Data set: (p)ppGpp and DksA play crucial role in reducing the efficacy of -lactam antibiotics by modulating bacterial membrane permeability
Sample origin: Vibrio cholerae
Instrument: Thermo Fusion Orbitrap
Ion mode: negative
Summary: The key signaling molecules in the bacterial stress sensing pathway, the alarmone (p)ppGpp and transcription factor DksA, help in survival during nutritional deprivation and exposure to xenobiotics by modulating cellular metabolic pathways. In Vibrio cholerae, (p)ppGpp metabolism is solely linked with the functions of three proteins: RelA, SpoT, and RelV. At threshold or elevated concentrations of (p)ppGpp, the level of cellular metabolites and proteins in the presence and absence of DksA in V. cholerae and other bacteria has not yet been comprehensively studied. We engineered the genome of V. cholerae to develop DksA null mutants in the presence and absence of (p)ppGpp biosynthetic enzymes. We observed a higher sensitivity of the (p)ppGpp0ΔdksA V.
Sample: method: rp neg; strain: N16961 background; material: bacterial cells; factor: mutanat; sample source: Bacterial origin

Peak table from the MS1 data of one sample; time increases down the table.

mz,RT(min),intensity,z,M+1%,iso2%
367.9066,1.53,3.8e3,-,-,-
226.9093,1.56,1.4e4,-,-,-
123.9463,1.56,1.1e4,-,-,-
167.0210,1.56,1.0e4,-,-,-
208.9346,1.56,8.8e3,-,-,-
261.9419,1.56,8.8e3,-,-,-
246.8645,1.56,5.9e3,-,-,-
262.9119,1.56,5.8e3,-,-,-
342.9596,1.56,5.2e3,-,-,-
377.8441,1.56,5.1e3,-,-,-
554.8338,1.56,4.6e3,-,-,-
157.9671,1.56,4.1e3,-,-,-
213.0017,1.59,3.4e4,-,-,-
173.0090,1.59,3.1e4,-,-,-
114.9339,1.59,2.6e4,-,-,-
279.9080,1.59,2.3e4,-,-,-
199.9414,1.59,1.6e4,-,-,-
127.0399,1.59,1.2e4,-,-,-
312.9268,1.59,1.2e4,-,-,-
173.9261,1.59,1.2e4,-,-,-
306.9271,1.59,1.1e4,-,-,-
274.9724,1.59,1.0e4,-,-,-
427.0107,1.59,9.5e3,-,-,-
250.9756,1.59,7.4e3,-,-,-
457.9404,1.59,6.8e3,-,-,-
260.9835,1.59,6.4e3,-,-,-
168.8362,1.59,6.3e3,-,-,-
218.8759,1.59,5.9e3,-,-,-
276.9291,1.59,4.5e3,-,-,-
389.8618,1.59,4.5e3,-,-,-
211.9145,1.59,4.3e3,-,-,-
191.9310,1.59,3.9e3,-,-,-
194.8557,1.59,3.4e3,-,-,-
168.8870,1.59,3.4e3,-,-,-
369.8440,1.59,3.3e3,-,-,-
357.9243,1.62,3.8e4,-,-,-
280.9893,1.62,3.7e4,-,-,-
221.0667,1.62,2.7e4,-,-,-
275.9975,1.62,2.4e4,-,-,-
405.0289,1.62,2.0e4,-,-,-
248.9785,1.62,1.9e4,-,-,-
435.9584,1.62,1.7e4,-,-,-
257.0435,1.62,1.6e4,-,-,-
287.9415,1.62,1.6e4,-,-,-
216.8804,1.62,1.6e4,-,-,-
189.9315,1.62,1.2e4,-,-,-
241.8991,1.62,1.2e4,-,-,-
297.9794,1.62,1.1e4,-,-,-
284.0626,1.62,1.0e4,-,-,-
232.9885,1.62,9.6e3,-,-,-
425.9117,1.62,8.6e3,-,-,-
285.9424,1.62,8.2e3,-,-,-
270.9605,1.62,8.0e3,-,-,-
267.9290,1.62,7.8e3,-,-,-
434.8594,1.62,7.4e3,-,-,-
228.9047,1.62,7.4e3,-,-,-
348.9767,1.62,7.4e3,-,-,-
379.9063,1.62,7.3e3,-,-,-
374.9145,1.62,7.2e3,-,-,-
319.9838,1.62,5.7e3,-,-,-
160.8926,1.62,5.5e3,-,-,-
341.9082,1.62,5.1e3,-,-,-
191.0527,1.62,5.0e3,-,-,-
258.9947,1.62,4.2e3,-,-,-
265.9508,1.62,3.0e3,-,-,-
169.0118,1.65,1.9e4,-,-,-
245.1145,1.65,1.5e4,-,-,-
232.0828,1.65,1.3e4,-,-,-
198.9364,1.65,1.1e4,-,-,-
149.0454,1.65,9.3e3,-,-,-
283.9134,1.65,6.6e3,-,-,-
116.9207,1.65,5.0e3,-,-,-
156.8947,1.65,4.0e3,-,-,-
213.8831,1.65,4.0e3,-,-,-
388.8912,1.65,3.4e3,-,-,-
165.9291,1.65,3.3e3,-,-,-
263.9577,1.67,9.9e3,-,-,-
243.0624,1.67,9.3e3,-,-,-
396.8911,1.67,3.6e3,-,-,-
237.9078,1.70,5.4e3,-,-,-
190.8883,1.70,3.7e3,-,-,-
302.9436,1.73,1.2e4,-,-,-
231.8714,1.73,1.1e4,-,-,-
277.8769,1.73,1.0e4,-,-,-
396.8813,1.73,6.6e3,-,-,-
264.9893,1.73,6.2e3,-,-,-
250.9487,1.73,5.9e3,-,-,-
251.9589,1.73,5.6e3,-,-,-
214.8926,1.73,5.3e3,-,-,-
91.2348,1.73,5.0e3,-,-,-
403.8787,1.73,4.9e3,-,-,-
235.0040,1.73,4.1e3,-,-,-
274.9493,1.73,3.8e3,-,-,-
141.0556,1.73,3.7e3,-,-,-
192.9898,1.76,3.8e4,-,-,-
347.9413,1.76,3.7e4,-,-,-
181.0367,1.76,3.7e4,-,-,-
92.0252,1.76,3.1e4,-,-,-
325.9593,1.76,2.3e4,-,-,-
287.9965,1.76,2.3e4,-,-,-
260.9774,1.76,2.3e4,-,-,-
234.9562,1.76,1.6e4,-,-,-
264.0740,1.76,1.5e4,-,-,-
236.9566,1.76,1.5e4,-,-,-
213.0130,1.76,1.4e4,-,-,-
277.9677,1.76,1.2e4,-,-,-
203.9366,1.76,1.1e4,-,-,-
194.9871,1.76,1.1e4,-,-,-
415.9286,1.76,1.1e4,-,-,-
292.9883,1.76,1.0e4,-,-,-
304.9440,1.76,1.0e4,-,-,-
393.9468,1.76,1.0e4,-,-,-
332.9768,1.76,9.1e3,-,-,-
306.9378,1.76,8.5e3,-,-,-
290.8741,1.76,7.5e3,-,-,-
286.0560,1.76,7.4e3,-,-,-
289.8856,1.76,7.2e3,-,-,-
337.9124,1.76,7.1e3,-,-,-
282.9622,1.76,7.1e3,-,-,-
397.9233,1.76,6.8e3,-,-,-
198.0269,1.76,6.8e3,-,-,-
254.9902,1.76,6.6e3,-,-,-
348.9494,1.76,6.5e3,-,-,-
218.9926,1.76,6.3e3,-,-,-
322.9405,1.76,6.0e3,-,-,-
304.9867,1.76,5.8e3,-,-,-
316.9993,1.76,5.7e3,-,-,-
370.9309,1.76,5.5e3,-,-,-
327.8595,1.76,4.8e3,-,-,-
244.1304,1.76,4.8e3,-,-,-
292.8704,1.76,4.3e3,-,-,-
280.9617,1.76,3.9e3,-,-,-
286.9084,1.76,3.6e3,-,-,-
269.9066,1.76,3.4e3,-,-,-
350.9494,1.76,3.4e3,-,-,-
196.0227,1.79,3.7e4,-,-,-
229.8743,1.79,2.8e4,-,-,-
257.9137,1.79,2.7e4,-,-,-
275.8798,1.79,2.6e4,-,-,-
171.0080,1.79,2.0e4,-,-,-
150.9827,1.79,1.7e4,-,-,-
272.9591,1.79,1.6e4,-,-,-
242.8876,1.79,1.1e4,-,-,-
185.9939,1.79,8.7e3,-,-,-
288.8771,1.79,8.0e3,-,-,-
91.2348,1.79,5.9e3,-,-,-
262.9745,1.79,5.4e3,-,-,-
207.9761,1.79,5.2e3,-,-,-
244.8846,1.79,4.7e3,-,-,-
231.9437,1.79,4.6e3,-,-,-
178.0734,1.79,4.6e3,-,-,-
227.9604,1.79,4.2e3,-,-,-
263.8557,1.79,4.1e3,-,-,-
237.9304,1.82,1.0e4,-,-,-
536.8231,1.82,4.3e3,-,-,-
257.9934,1.82,3.1e3,-,-,-
243.0987,1.85,3.2e4,-,-,-
90.9926,1.85,1.6e4,-,-,-
288.1203,1.85,1.5e4,-,-,-
254.9215,1.88,4.7e3,-,-,-
261.9520,1.88,4.6e3,-,-,-
150.0420,1.88,4.5e3,-,-,-
215.1290,1.88,2.9e3,-,-,-
172.9622,1.91,3.6e4,-,-,-
252.9968,1.91,3.3e4,-,-,-
231.0147,1.91,3.0e4,-,-,-
335.8566,1.91,3.0e4,-,-,-
277.9368,1.91,2.9e4,-,-,-
250.9787,1.91,2.8e4,-,-,-
161.0091,1.91,2.8e4,-,-,-
337.8537,1.91,2.1e4,-,-,-
285.8742,1.91,1.8e4,-,-,-
244.9618,1.91,1.7e4,-,-,-
327.9138,1.91,1.7e4,-,-,-
248.9834,1.91,1.6e4,-,-,-
279.8395,1.91,1.4e4,-,-,-
133.0505,1.91,1.3e4,-,-,-
174.9592,1.91,1.2e4,-,-,-
287.8713,1.91,1.2e4,-,-,-
395.9012,1.91,1.1e4,-,-,-
260.9341,1.91,1.1e4,-,-,-
301.9373,1.91,9.7e3,-,-,-
366.0710,1.91,9.7e3,-,-,-
326.9608,1.91,7.4e3,-,-,-
345.8853,1.91,7.0e3,-,-,-
212.9806,1.91,6.9e3,-,-,-
377.8963,1.91,6.5e3,-,-,-
444.8413,1.91,5.8e3,-,-,-
309.9087,1.91,5.7e3,-,-,-
340.9470,1.91,5.5e3,-,-,-
289.9510,1.91,5.4e3,-,-,-
367.9065,1.91,5.4e3,-,-,-
284.9164,1.91,5.2e3,-,-,-
204.9730,1.91,5.2e3,-,-,-
240.8765,1.91,5.0e3,-,-,-
282.9161,1.91,4.2e3,-,-,-
216.9289,1.91,3.5e3,-,-,-
445.8836,1.91,3.3e3,-,-,-
199.8050,1.94,3.5e4,-,-,-
296.9148,1.94,1.6e4,-,-,-
214.9285,1.94,1.3e4,-,-,-
355.9142,1.94,1.2e4,-,-,-
320.9843,1.94,1.1e4,-,-,-
276.9784,1.94,1.0e4,-,-,-
322.9219,1.94,8.1e3,-,-,-
295.9045,1.94,7.7e3,-,-,-
298.9103,1.94,6.5e3,-,-,-
312.9492,1.94,6.2e3,-,-,-
228.9841,1.94,5.9e3,-,-,-
373.9192,1.94,5.7e3,-,-,-
376.8538,1.94,5.7e3,-,-,-
267.9689,1.94,5.5e3,-,-,-
267.9084,1.94,5.4e3,-,-,-
115.0147,1.94,4.9e3,-,-,-
98.9557,1.97,8.8e3,-,-,-
136.8628,1.97,8.6e3,-,-,-
159.0298,1.97,7.0e3,-,-,-
219.9313,1.97,6.8e3,-,-,-
324.8809,1.97,5.0e3,-,-,-
240.9499,1.97,4.8e3,-,-,-
297.8273,1.97,4.2e3,-,-,-
274.8590,1.97,4.0e3,-,-,-
91.0142,2.00,1.7e4,-,-,-
216.8804,2.00,1.1e4,-,-,-
211.9145,2.00,5.7e3,-,-,-
492.8058,2.00,5.2e3,-,-,-
212.8847,2.00,4.9e3,-,-,-
396.8914,2.00,4.4e3,-,-,-
343.8674,2.00,4.1e3,-,-,-
687.1070,2.00,3.8e3,-,-,-
191.9290,2.00,3.8e3,-,-,-
396.0816,2.00,3.6e3,-,-,-
168.8870,2.00,3.4e3,-,-,-
303.9137,2.03,3.5e4,-,-,-
179.9362,2.03,2.3e4,-,-,-
137.0355,2.03,1.8e4,-,-,-
143.9353,2.03,1.2e4,-,-,-
164.9474,2.03,9.4e3,-,-,-
394.8910,2.03,7.9e3,-,-,-
184.9159,2.03,7.5e3,-,-,-
297.9007,2.03,6.6e3,-,-,-
391.8878,2.03,4.0e3,-,-,-
159.8867,2.03,3.8e3,-,-,-
104.9281,2.03,3.4e3,-,-,-
161.8756,2.03,3.3e3,-,-,-
410.8126,2.03,2.8e3,-,-,-
307.8562,2.06,2.1e4,-,-,-
420.8413,2.06,1.3e4,-,-,-
260.9165,2.06,1.2e4,-,-,-
88.9879,2.06,1.2e4,-,-,-
102.9486,2.06,1.1e4,-,-,-
163.8973,2.06,9.6e3,-,-,-
256.8933,2.06,9.2e3,-,-,-
136.8629,2.06,9.1e3,-,-,-
215.1038,2.06,6.6e3,-,-,-
199.8869,2.06,6.0e3,-,-,-
223.9630,2.06,5.6e3,-,-,-
194.8557,2.06,4.3e3,-,-,-
324.9428,2.06,3.8e3,-,-,-
307.8957,2.06,3.2e3,-,-,-
361.8724,2.06,3.1e3,-,-,-
257.9189,2.06,2.6e3,-,-,-
205.9359,2.09,1.9e4,-,-,-
188.0564,2.09,1.7e4,-,-,-
267.9994,2.09,1.2e4,-,-,-
232.9319,2.09,1.1e4,-,-,-
226.9093,2.09,1.1e4,-,-,-
323.9004,2.09,9.1e3,-,-,-
356.8308,2.09,8.9e3,-,-,-
439.8887,2.09,6.4e3,-,-,-
182.9193,2.09,5.9e3,-,-,-
228.9047,2.09,5.6e3,-,-,-
421.8837,2.09,5.5e3,-,-,-
203.8444,2.09,4.3e3,-,-,-
170.9442,2.09,4.1e3,-,-,-
186.9339,2.09,4.1e3,-,-,-
316.8747,2.09,2.8e3,-,-,-
352.8538,2.12,2.9e4,-,-,-
163.9413,2.12,2.0e4,-,-,-
224.9214,2.12,1.7e4,-,-,-
330.0611,2.12,1.4e4,-,-,-
275.9188,2.12,1.1e4,-,-,-
240.9028,2.12,6.2e3,-,-,-
169.8336,2.12,5.9e3,-,-,-
191.9307,2.12,4.8e3,-,-,-
178.9489,2.12,3.9e3,-,-,-
201.8020,2.15,1.1e4,-,-,-
143.8650,2.15,5.5e3,-,-,-
329.9294,2.18,2.5e4,-,-,-
218.9446,2.18,1.5e4,-,-,-
196.9598,2.18,1.4e4,-,-,-
282.8412,2.18,1.1e4,-,-,-
397.9169,2.18,9.2e3,-,-,-
284.8383,2.18,7.8e3,-,-,-
117.0031,2.18,6.8e3,-,-,-
139.0011,2.18,5.5e3,-,-,-
130.9440,2.18,4.9e3,-,-,-
193.8156,2.18,3.9e3,-,-,-
279.0099,2.21,3.4e4,-,-,-
311.9244,2.21,3.4e4,-,-,-
281.8551,2.21,3.3e4,-,-,-
233.9469,2.21,2.7e4,-,-,-
232.9884,2.21,2.7e4,-,-,-
251.9130,2.21,2.5e4,-,-,-
200.9718,2.21,2.3e4,-,-,-
204.9934,2.21,2.1e4,-,-,-
300.9920,2.21,2.0e4,-,-,-
257.9475,2.21,1.9e4,1,18,46
206.9153,2.21,1.9e4,-,-,-
278.9321,2.21,1.8e4,-,-,-
274.9763,2.21,1.6e4,-,-,-
222.8299,2.21,1.5e4,-,-,-
223.9789,2.21,1.5e4,-,-,-
355.9451,2.21,1.4e4,-,-,-
301.8955,2.21,1.3e4,-,-,-
284.9318,2.21,1.3e4,-,-,-
176.9749,2.21,1.3e4,-,-,-
268.9594,2.21,1.1e4,-,-,-
236.9783,2.21,1.1e4,-,-,-
282.9709,2.21,1.1e4,-,-,-
268.9033,2.21,9.8e3,-,-,-
233.9344,2.21,9.7e3,-,-,-
253.9102,2.21,9.3e3,-,-,-
378.8695,2.21,9.1e3,-,-,-
379.9118,2.21,8.8e3,-,-,-
199.9418,2.21,8.4e3,-,-,-
286.9321,2.21,7.1e3,-,-,-
346.9195,2.21,7.0e3,-,-,-
265.9189,2.21,6.5e3,-,-,-
220.9400,2.21,5.6e3,-,-,-
214.9962,2.21,5.1e3,-,-,-
446.8571,2.21,5.0e3,-,-,-
373.2094,2.21,4.6e3,-,-,-
352.9192,2.21,4.1e3,-,-,-
156.8947,2.21,3.2e3,-,-,-
396.9019,2.21,2.6e3,-,-,-
199.8050,2.24,3.4e4,-,-,-
216.8771,2.24,2.0e4,-,-,-
151.0260,2.24,1.0e4,-,-,-
126.0559,2.24,8.4e3,-,-,-
291.9665,2.24,7.1e3,-,-,-
222.9627,2.24,7.0e3,-,-,-
325.0891,2.24,6.5e3,-,-,-
264.9475,2.24,4.8e3,-,-,-
342.9638,2.24,4.7e3,-,-,-
82.0660,2.24,4.0e3,-,-,-
226.0156,2.26,9.8e3,-,-,-
308.0989,2.26,9.6e3,-,-,-
320.0849,2.26,6.4e3,-,-,-
186.8976,2.26,5.0e3,-,-,-
220.8451,2.26,4.5e3,-,-,-
197.8522,2.26,3.6e3,-,-,-
136.8629,2.29,8.6e3,-,-,-
90.9953,2.29,8.6e3,-,-,-
201.9061,2.29,7.4e3,-,-,-
167.8366,2.29,6.2e3,-,-,-
147.9628,2.29,5.6e3,-,-,-
203.8444,2.29,5.5e3,-,-,-
350.8585,2.29,5.4e3,-,-,-
158.8466,2.29,4.7e3,-,-,-
303.0948,2.29,4.4e3,-,-,-
173.1182,2.29,3.4e3,-,-,-
392.8686,2.29,3.4e3,-,-,-
123.0198,2.29,3.1e3,-,-,-
209.8338,2.32,2.1e4,-,-,-
342.0962,2.32,1.2e4,-,-,-
187.8736,2.32,1.1e4,-,-,-
213.8733,2.32,6.9e3,-,-,-
257.0892,2.32,6.6e3,-,-,-
119.9074,2.32,6.5e3,-,-,-
91.2347,2.32,5.6e3,-,-,-
189.0404,2.32,5.6e3,-,-,-
391.8880,2.32,5.6e3,-,-,-
411.8814,2.32,4.6e3,-,-,-
162.9334,2.32,3.5e3,-,-,-
277.0119,2.32,3.2e3,-,-,-
134.8647,2.35,2.4e4,-,-,-
125.8730,2.35,2.0e4,-,-,-
90.9926,2.35,1.6e4,-,-,-
416.8469,2.35,7.6e3,-,-,-
191.9310,2.35,6.4e3,-,-,-
324.8811,2.35,6.2e3,-,-,-
343.8937,2.35,4.5e3,-,-,-
309.8797,2.35,2.9e3,-,-,-
266.8510,2.35,2.9e3,-,-,-
403.8789,2.35,2.6e3,-,-,-
218.0671,2.38,7.0e3,-,-,-
124.0402,2.38,4.5e3,-,-,-
165.8943,2.38,4.5e3,-,-,-
188.8613,2.38,4.1e3,-,-,-
306.9193,2.38,3.9e3,-,-,-
492.8058,2.38,3.9e3,-,-,-
154.9281,2.38,3.2e3,-,-,-
327.8595,2.38,3.2e3,-,-,-
115.9205,2.41,2.7e4,-,-,-
127.0148,2.41,1.8e4,-,-,-
324.9891,2.41,1.4e4,-,-,-
316.0416,2.41,1.2e4,-,-,-
238.0253,2.41,7.7e3,-,-,-
392.9769,2.41,5.7e3,-,-,-
